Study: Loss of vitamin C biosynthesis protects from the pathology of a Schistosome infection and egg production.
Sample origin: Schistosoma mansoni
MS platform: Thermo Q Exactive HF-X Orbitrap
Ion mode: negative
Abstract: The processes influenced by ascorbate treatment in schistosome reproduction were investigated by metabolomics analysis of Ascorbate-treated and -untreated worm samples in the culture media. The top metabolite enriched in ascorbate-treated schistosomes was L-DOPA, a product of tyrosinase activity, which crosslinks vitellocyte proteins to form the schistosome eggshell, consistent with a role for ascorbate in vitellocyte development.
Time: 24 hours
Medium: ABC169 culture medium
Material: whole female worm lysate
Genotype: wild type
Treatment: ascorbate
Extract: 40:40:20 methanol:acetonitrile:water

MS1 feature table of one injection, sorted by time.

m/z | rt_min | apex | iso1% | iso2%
247.166 | 5.20 | 9.9e5 | - | -
88.041 | 5.20 | 9.4e5 | - | -
134.036 | 5.20 | 6.5e5 | - | -
310.124 | 5.20 | 6.1e5 | - | -
117.001 | 5.20 | 4.6e5 | - | -
304.104 | 5.20 | 4.6e5 | - | -
280.140 | 5.20 | 3.6e5 | - | -
145.051 | 5.20 | 3.5e5 | - | -
196.056 | 5.20 | 3.5e5 | - | -
125.900 | 5.20 | 3.1e5 | - | -
173.046 | 5.20 | 2.9e5 | - | -
102.020 | 5.20 | 2.8e5 | - | -
161.046 | 5.20 | 2.7e5 | - | -
112.988 | 5.20 | 2.5e5 | - | -
131.084 | 5.20 | 2.5e5 | - | -
116.025 | 5.20 | 2.5e5 | - | -
226.075 | 5.20 | 2.2e5 | - | -
327.151 | 5.20 | 2.2e5 | - | -
328.135 | 5.20 | 1.9e5 | - | -
127.015 | 5.20 | 1.8e5 | - | -
197.040 | 5.20 | 1.8e5 | - | -
321.130 | 5.20 | 1.6e5 | - | -
147.030 | 5.20 | 1.5e5 | - | -
152.047 | 5.20 | 1.4e5 | - | -
236.993 | 5.20 | 1.2e5 | - | -
135.945 | 5.20 | 1.2e5 | - | -
87.010 | 5.20 | 1.2e5 | - | -
359.066 | 5.20 | 8.9e4 | - | -
272.099 | 5.22 | 2.9e5 | - | -
190.036 | 5.22 | 2.7e5 | - | -
288.077 | 5.22 | 2.6e5 | - | -
201.058 | 5.22 | 2.3e5 | - | -
174.002 | 5.22 | 1.8e5 | - | -
283.164 | 5.22 | 1.7e5 | - | -
246.067 | 5.22 | 1.7e5 | - | -
178.097 | 5.22 | 1.4e5 | - | -
353.046 | 5.22 | 1.3e5 | - | -
126.020 | 5.22 | 1.3e5 | - | -
194.046 | 5.22 | 1.3e5 | - | -
178.072 | 5.22 | 1.2e5 | - | -
141.020 | 5.22 | 1.1e5 | - | -
239.096 | 5.22 | 8.5e4 | - | -
242.101 | 5.26 | 7.6e5 | - | -
105.030 | 5.26 | 2.4e5 | - | -
181.051 | 5.26 | 2.1e5 | - | -
144.002 | 5.26 | 1.0e5 | - | -
145.014 | 5.26 | 9.9e4 | - | -
181.054 | 5.26 | 9.9e4 | - | -
269.061 | 5.28 | 1.3e6 | - | -
179.029 | 5.28 | 1.2e6 | - | -
173.009 | 5.28 | 9.1e5 | - | -
263.041 | 5.28 | 6.7e5 | - | -
239.077 | 5.28 | 6.5e5 | - | -
286.088 | 5.28 | 5.0e5 | - | -
242.967 | 5.28 | 4.3e5 | - | -
151.040 | 5.28 | 3.8e5 | - | -
244.965 | 5.28 | 3.6e5 | - | -
259.073 | 5.28 | 3.6e5 | - | -
287.072 | 5.28 | 3.5e5 | - | -
349.105 | 5.28 | 3.2e5 | - | -
268.077 | 5.28 | 3.1e5 | - | -
129.017 | 5.28 | 2.8e5 | - | -
280.068 | 5.28 | 2.3e5 | - | -
258.075 | 5.28 | 2.0e5 | - | -
143.021 | 5.28 | 1.6e5 | - | -
255.309 | 5.28 | 1.5e5 | - | -
103.022 | 5.28 | 1.5e5 | - | -
135.031 | 5.28 | 1.3e5 | - | -
140.987 | 5.28 | 1.2e5 | - | -
319.095 | 5.29 | 3.0e5 | - | -
150.031 | 5.29 | 1.6e5 | - | -
177.957 | 5.29 | 1.3e5 | - | -
237.024 | 5.29 | 9.5e4 | - | -
131.084 | 5.31 | 4.1e5 | - | -
89.029 | 5.33 | 1.8e6 | - | -
217.012 | 5.33 | 8.5e5 | - | -
171.015 | 5.33 | 5.0e5 | - | -
277.024 | 5.33 | 3.0e5 | - | -
219.068 | 5.35 | 8.6e5 | - | -
130.059 | 5.35 | 8.4e5 | - | -
247.063 | 5.35 | 6.6e5 | - | -
261.047 | 5.35 | 3.5e5 | - | -
206.103 | 5.37 | 2.3e6 | - | -
268.997 | 5.37 | 1.1e6 | - | -
222.968 | 5.37 | 6.5e5 | - | -
292.044 | 5.37 | 4.6e5 | - | -
119.037 | 5.37 | 3.5e5 | - | -
300.112 | 5.37 | 2.5e5 | - | -
275.018 | 5.39 | 1.9e6 | - | -
206.995 | 5.39 | 1.8e6 | - | -
102.056 | 5.39 | 1.3e6 | - | -
237.096 | 5.39 | 3.8e5 | - | -
74.025 | 5.39 | 2.3e5 | - | -
287.008 | 5.41 | 1.6e6 | - | -
71.014 | 5.41 | 6.1e5 | - | -
227.202 | 5.41 | 5.2e5 | - | -
221.012 | 5.41 | 4.9e5 | - | -
238.095 | 5.43 | 1.4e6 | - | -
225.427 | 5.43 | 1.1e6 | - | -
89.246 | 5.43 | 6.7e5 | - | -
247.014 | 5.43 | 6.0e5 | - | -
88.804 | 5.43 | 5.2e5 | - | -
115.021 | 5.44 | 1.9e6 | - | -
186.995 | 5.44 | 9.6e5 | - | -
324.904 | 5.44 | 9.2e5 | - | -
225.430 | 5.46 | 1.1e6 | - | -
77.886 | 5.46 | 4.2e5 | - | -
77.852 | 5.46 | 3.1e5 | - | -
187.046 | 5.48 | 1.3e6 | - | -
214.947 | 5.48 | 9.4e5 | - | -
114.024 | 5.48 | 6.9e5 | - | -
330.921 | 5.48 | 6.9e5 | - | -
192.958 | 5.48 | 3.8e5 | - | -
81.953 | 5.50 | 2.0e6 | - | -
192.965 | 5.50 | 1.3e6 | - | -
136.012 | 5.50 | 1.3e6 | - | -
308.926 | 5.50 | 1.1e6 | - | -
268.946 | 5.50 | 9.3e5 | - | -
199.038 | 5.50 | 7.5e5 | - | -
300.492 | 5.50 | 6.5e5 | - | -
96.959 | 5.50 | 5.3e5 | - | -
120.038 | 5.50 | 5.1e5 | - | -
130.051 | 5.50 | 4.2e5 | - | -
103.040 | 5.52 | 8.4e5 | - | -
137.037 | 5.52 | 5.1e5 | - | -
96.994 | 5.52 | 5.1e5 | - | -
306.069 | 5.52 | 4.9e5 | - | -
157.087 | 5.52 | 4.7e5 | - | -
92.051 | 5.54 | 1.8e6 | - | -
176.984 | 5.54 | 1.5e6 | - | -
281.249 | 5.56 | 4.2e5 | - | -
77.830 | 5.56 | 2.8e5 | - | -
94.963 | 5.58 | 2.0e6 | - | -
371.036 | 5.58 | 2.0e6 | - | -
229.135 | 5.58 | 1.3e6 | - | -
136.042 | 5.58 | 9.0e5 | - | -
291.013 | 5.58 | 7.8e5 | - | -
229.083 | 5.58 | 6.3e5 | - | -
202.027 | 5.58 | 3.0e5 | - | -
325.071 | 5.60 | 1.5e6 | - | -
239.095 | 5.61 | 2.2e6 | - | -
284.268 | 5.61 | 1.8e6 | - | -
313.071 | 5.61 | 5.2e5 | - | -
142.020 | 5.61 | 4.2e5 | - | -
248.973 | 5.61 | 2.3e5 | - | -
204.086 | 5.63 | 6.0e5 | - | -
285.029 | 5.63 | 5.2e5 | - | -
237.112 | 5.65 | 1.0e6 | - | -
335.069 | 5.65 | 9.7e5 | - | -
237.071 | 5.65 | 8.1e5 | - | -
311.056 | 5.65 | 7.9e5 | - | -
281.099 | 5.65 | 5.4e5 | - | -
125.899 | 5.65 | 2.8e5 | - | -
172.832 | 5.65 | 2.3e5 | - | -
77.887 | 5.65 | 2.1e5 | - | -
165.075 | 5.65 | 1.9e5 | - | -
170.833 | 5.67 | 1.6e6 | - | -
168.836 | 5.67 | 8.8e5 | - | -
172.830 | 5.67 | 6.1e5 | - | -
435.139 | 5.67 | 4.7e5 | - | -
93.973 | 5.67 | 4.2e5 | - | -
300.493 | 5.67 | 2.7e5 | - | -
193.066 | 5.67 | 2.1e5 | - | -
106.981 | 5.69 | 2.6e5 | - | -
429.119 | 5.69 | 2.0e5 | - | -
162.020 | 5.69 | 1.9e5 | - | -
499.177 | 5.69 | 1.9e5 | - | -
173.082 | 5.69 | 1.9e5 | - | -
79.957 | 5.71 | 1.2e6 | - | -
238.099 | 5.71 | 1.1e6 | - | -
127.001 | 5.71 | 7.1e5 | - | -
259.074 | 5.71 | 4.7e5 | - | -
98.025 | 5.71 | 3.9e5 | - | -
136.008 | 5.71 | 3.5e5 | - | -
219.099 | 5.71 | 3.3e5 | - | -
129.032 | 5.71 | 2.9e5 | - | -
370.162 | 5.71 | 2.8e5 | - | -
171.139 | 5.71 | 2.2e5 | - | -
177.040 | 5.71 | 2.1e5 | - | -
117.056 | 5.71 | 1.7e5 | - | -
75.009 | 5.73 | 1.7e6 | - | -
191.020 | 5.73 | 9.5e5 | - | -
145.062 | 5.73 | 4.7e5 | - | -
387.074 | 5.73 | 4.3e5 | - | -
92.051 | 5.73 | 3.2e5 | - | -
122.024 | 5.73 | 2.4e5 | - | -
119.059 | 5.73 | 1.7e5 | - | -
305.018 | 5.73 | 1.7e5 | - | -
453.166 | 5.75 | 9.0e5 | - | -
287.058 | 5.75 | 8.2e5 | - | -
237.067 | 5.75 | 7.7e5 | - | -
303.053 | 5.75 | 6.9e5 | - | -
219.032 | 5.75 | 6.2e5 | - | -
337.045 | 5.75 | 5.1e5 | - | -
389.125 | 5.75 | 4.9e5 | - | -
227.202 | 5.75 | 4.5e5 | - | -
494.193 | 5.75 | 3.2e5 | - | -
299.092 | 5.75 | 3.2e5 | - | -
185.155 | 5.75 | 1.8e5 | - | -
137.987 | 5.77 | 2.3e6 | - | -
179.056 | 5.77 | 1.9e6 | - | -
197.040 | 5.77 | 1.6e6 | - | -
146.046 | 5.77 | 1.2e6 | - | -
203.037 | 5.77 | 7.6e5 | - | -
87.045 | 5.77 | 7.5e5 | - | -
99.009 | 5.77 | 7.3e5 | - | -
448.179 | 5.77 | 6.9e5 | - | -
116.035 | 5.77 | 4.3e5 | - | -
237.074 | 5.77 | 3.7e5 | - | -
217.053 | 5.77 | 3.5e5 | - | -
137.024 | 5.77 | 2.9e5 | - | -
124.991 | 5.77 | 2.6e5 | - | -
82.030 | 5.77 | 2.5e5 | - | -
176.093 | 5.77 | 2.3e5 | - | -
773.228 | 5.77 | 2.0e5 | - | -
153.067 | 5.77 | 1.7e5 | - | -
242.115 | 5.77 | 1.3e5 | - | -
134.895 | 5.78 | 1.5e6 | - | -
129.019 | 5.78 | 1.4e6 | - | -
185.057 | 5.78 | 1.1e6 | - | -
170.997 | 5.78 | 1.0e6 | - | -
144.030 | 5.78 | 1.0e6 | - | -
278.964 | 5.78 | 9.8e5 | - | -
152.886 | 5.78 | 9.1e5 | - | -
197.013 | 5.78 | 7.0e5 | - | -
126.020 | 5.78 | 6.0e5 | - | -
270.946 | 5.78 | 4.6e5 | - | -
157.123 | 5.78 | 4.5e5 | - | -
164.012 | 5.78 | 4.4e5 | - | -
293.014 | 5.78 | 4.3e5 | - | -
174.017 | 5.78 | 3.8e5 | - | -
134.866 | 5.78 | 3.7e5 | - | -
136.892 | 5.78 | 3.6e5 | - | -
151.890 | 5.78 | 3.0e5 | - | -
234.030 | 5.78 | 2.8e5 | - | -
315.120 | 5.78 | 2.7e5 | - | -
194.057 | 5.78 | 2.6e5 | - | -
141.067 | 5.78 | 2.2e5 | - | -
497.229 | 5.78 | 1.8e5 | - | -
132.030 | 5.78 | 1.7e5 | - | -
148.895 | 5.78 | 1.5e5 | - | -
133.033 | 5.78 | 1.2e5 | - | -
276.966 | 5.80 | 1.1e6 | - | -
242.078 | 5.80 | 8.5e5 | - | -
205.083 | 5.80 | 8.1e5 | - | -
175.072 | 5.80 | 7.4e5 | - | -
169.834 | 5.80 | 7.4e5 | - | -
272.944 | 5.80 | 6.5e5 | - | -
316.071 | 5.80 | 6.4e5 | - | -
300.009 | 5.80 | 6.3e5 | - | -
256.094 | 5.80 | 5.9e5 | - | -
134.865 | 5.80 | 5.6e5 | - | -
302.007 | 5.80 | 5.5e5 | - | -
301.014 | 5.80 | 5.2e5 | - | -
294.994 | 5.80 | 4.8e5 | - | -
118.900 | 5.80 | 4.6e5 | - | -
246.110 | 5.80 | 3.8e5 | - | -
136.863 | 5.80 | 2.8e5 | - | -
216.099 | 5.80 | 2.5e5 | - | -
325.185 | 5.80 | 2.2e5 | - | -
146.025 | 5.80 | 1.8e5 | - | -
203.067 | 5.80 | 1.8e5 | - | -
147.012 | 5.80 | 1.8e5 | - | -
143.108 | 5.80 | 1.7e5 | - | -
95.025 | 5.80 | 1.1e5 | - | -
340.998 | 5.82 | 3.9e5 | - | -
339.000 | 5.82 | 3.8e5 | - | -
243.088 | 5.82 | 1.4e5 | - | -
283.030 | 5.82 | 1.3e5 | - | -
150.042 | 5.84 | 1.9e6 | - | -
232.094 | 5.84 | 1.8e6 | 10 | -
127.076 | 5.84 | 6.5e5 | - | -
279.099 | 5.84 | 6.2e5 | - | -
332.147 | 5.84 | 5.5e5 | - | -
227.104 | 5.84 | 4.7e5 | - | -
90.019 | 5.84 | 4.7e5 | - | -
239.060 | 5.84 | 2.7e5 | - | -
359.076 | 5.84 | 2.6e5 | - | -
188.068 | 5.84 | 2.0e5 | - | -
228.099 | 5.84 | 1.9e5 | - | -
199.038 | 5.84 | 1.8e5 | - | -
316.152 | 5.84 | 1.8e5 | - | -
184.020 | 5.84 | 1.7e5 | - | -
113.036 | 5.84 | 1.7e5 | - | -
173.057 | 5.84 | 1.7e5 | - | -
342.167 | 5.84 | 1.5e5 | - | -
453.199 | 5.84 | 1.3e5 | - | -
282.121 | 5.84 | 1.2e5 | - | -
311.024 | 5.86 | 1.2e6 | - | -
278.055 | 5.86 | 8.3e5 | - | -
131.046 | 5.86 | 7.1e5 | - | -
202.083 | 5.86 | 6.4e5 | - | -
186.019 | 5.86 | 5.6e5 | - | -
306.077 | 5.86 | 4.9e5 | - | -
313.021 | 5.86 | 4.0e5 | - | -
118.051 | 5.86 | 3.3e5 | - | -
172.070 | 5.86 | 2.6e5 | - | -
280.052 | 5.86 | 2.6e5 | - | -
156.043 | 5.86 | 2.3e5 | - | -
302.136 | 5.86 | 2.1e5 | - | -
332.916 | 5.86 | 2.1e5 | - | -
154.937 | 5.86 | 1.8e5 | - | -
437.053 | 5.86 | 1.8e5 | - | -
267.073 | 5.86 | 1.8e5 | - | -
284.125 | 5.86 | 1.7e5 | - | -
217.030 | 5.86 | 1.6e5 | - | -
164.839 | 5.86 | 1.6e5 | - | -
281.091 | 5.86 | 1.4e5 | - | -
257.925 | 5.86 | 1.2e5 | - | -
275.071 | 5.86 | 1.2e5 | - | -
573.115 | 5.86 | 1.1e5 | - | -
243.062 | 5.88 | 1.5e6 | 10 | -
198.954 | 5.88 | 1.3e6 | - | -
179.029 | 5.88 | 1.3e6 | - | -
239.004 | 5.88 | 7.0e5 | - | -
215.033 | 5.88 | 4.6e5 | - | -
277.071 | 5.88 | 4.4e5 | - | -
152.887 | 5.88 | 4.0e5 | - | -
89.026 | 5.88 | 3.9e5 | - | -
197.958 | 5.88 | 3.4e5 | - | -
169.098 | 5.88 | 3.3e5 | - | -
125.900 | 5.88 | 3.2e5 | - | -
211.084 | 5.88 | 2.4e5 | - | -
311.169 | 5.88 | 2.2e5 | - | -
132.946 | 5.88 | 2.2e5 | - | -
246.118 | 5.88 | 2.0e5 | - | -
171.041 | 5.88 | 2.0e5 | - | -
229.072 | 5.88 | 1.4e5 | - | -
320.173 | 5.88 | 1.2e5 | - | -
136.991 | 5.88 | 9.3e4 | - | -
297.153 | 5.88 | 8.4e4 | - | -
237.095 | 5.90 | 9.2e5 | - | -
252.942 | 5.90 | 8.2e5 | - | -
152.939 | 5.90 | 4.1e5 | - | -
99.009 | 5.90 | 4.1e5 | - | -
94.991 | 5.90 | 3.6e5 | - | -
282.208 | 5.90 | 2.5e5 | - | -
279.068 | 5.90 | 2.3e5 | - | -
152.048 | 5.90 | 2.3e5 | - | -
209.934 | 5.90 | 2.0e5 | - | -
168.042 | 5.90 | 1.9e5 | - | -
660.261 | 5.90 | 1.4e5 | - | -
133.015 | 5.90 | 1.3e5 | - | -
200.068 | 5.90 | 1.3e5 | - | -
229.001 | 5.90 | 1.2e5 | - | -
346.056 | 5.90 | 1.2e5 | - | -
211.109 | 5.90 | 1.1e5 | - | -
208.935 | 5.92 | 1.4e6 | - | -
187.098 | 5.92 | 1.0e6 | - | -
174.964 | 5.92 | 7.9e5 | - | -
135.945 | 5.92 | 6.3e5 | - | -
152.047 | 5.92 | 5.8e5 | - | -
210.932 | 5.92 | 5.8e5 | - | -
258.921 | 5.92 | 3.9e5 | - | -
137.941 | 5.92 | 3.1e5 | - | -
153.031 | 5.92 | 2.8e5 | - | -
346.891 | 5.92 | 2.3e5 | - | -
70.946 | 5.92 | 2.1e5 | - | -
145.051 | 5.92 | 2.0e5 | - | -
152.996 | 5.92 | 1.9e5 | - | -
72.943 | 5.92 | 1.8e5 | - | -
199.954 | 5.92 | 1.7e5 | - | -
162.842 | 5.92 | 1.7e5 | - | -
146.082 | 5.92 | 1.6e5 | - | -
314.906 | 5.92 | 1.6e5 | - | -
406.903 | 5.92 | 1.4e5 | - | -
328.925 | 5.92 | 1.3e5 | - | -
163.025 | 5.92 | 1.3e5 | - | -
329.923 | 5.92 | 1.2e5 | - | -
150.020 | 5.92 | 9.9e4 | - | -
197.034 | 5.92 | 9.3e4 | - | -
142.973 | 5.92 | 9.1e4 | - | -
226.084 | 5.92 | 8.9e4 | - | -
178.026 | 5.92 | 8.4e4 | - | -
168.989 | 5.94 | 2.2e6 | - | -
246.057 | 5.94 | 1.8e6 | 10 | 36
110.899 | 5.94 | 1.3e6 | - | -
161.057 | 5.94 | 1.1e6 | - | -
196.065 | 5.94 | 1.0e6 | - | -
241.094 | 5.94 | 6.0e5 | - | -
330.919 | 5.94 | 3.8e5 | - | -
360.072 | 5.94 | 3.6e5 | - | -
312.909 | 5.94 | 3.5e5 | - | -
387.061 | 5.94 | 3.5e5 | - | -
176.961 | 5.94 | 3.1e5 | - | -
170.057 | 5.94 | 2.8e5 | - | -
112.896 | 5.94 | 2.4e5 | - | -
85.030 | 5.94 | 2.2e5 | - | -
234.931 | 5.94 | 1.9e5 | - | -
283.069 | 5.94 | 1.8e5 | - | -
151.029 | 5.94 | 1.7e5 | - | -
78.959 | 5.94 | 1.6e5 | - | -
128.032 | 5.94 | 1.4e5 | - | -
128.892 | 5.94 | 1.4e5 | - | -
156.066 | 5.94 | 1.3e5 | - | -
166.861 | 5.94 | 1.2e5 | - | -
276.932 | 5.94 | 1.1e5 | - | -
221.082 | 5.94 | 1.1e5 | - | -
134.943 | 5.94 | 1.0e5 | - | -
154.015 | 5.94 | 8.8e4 | - | -
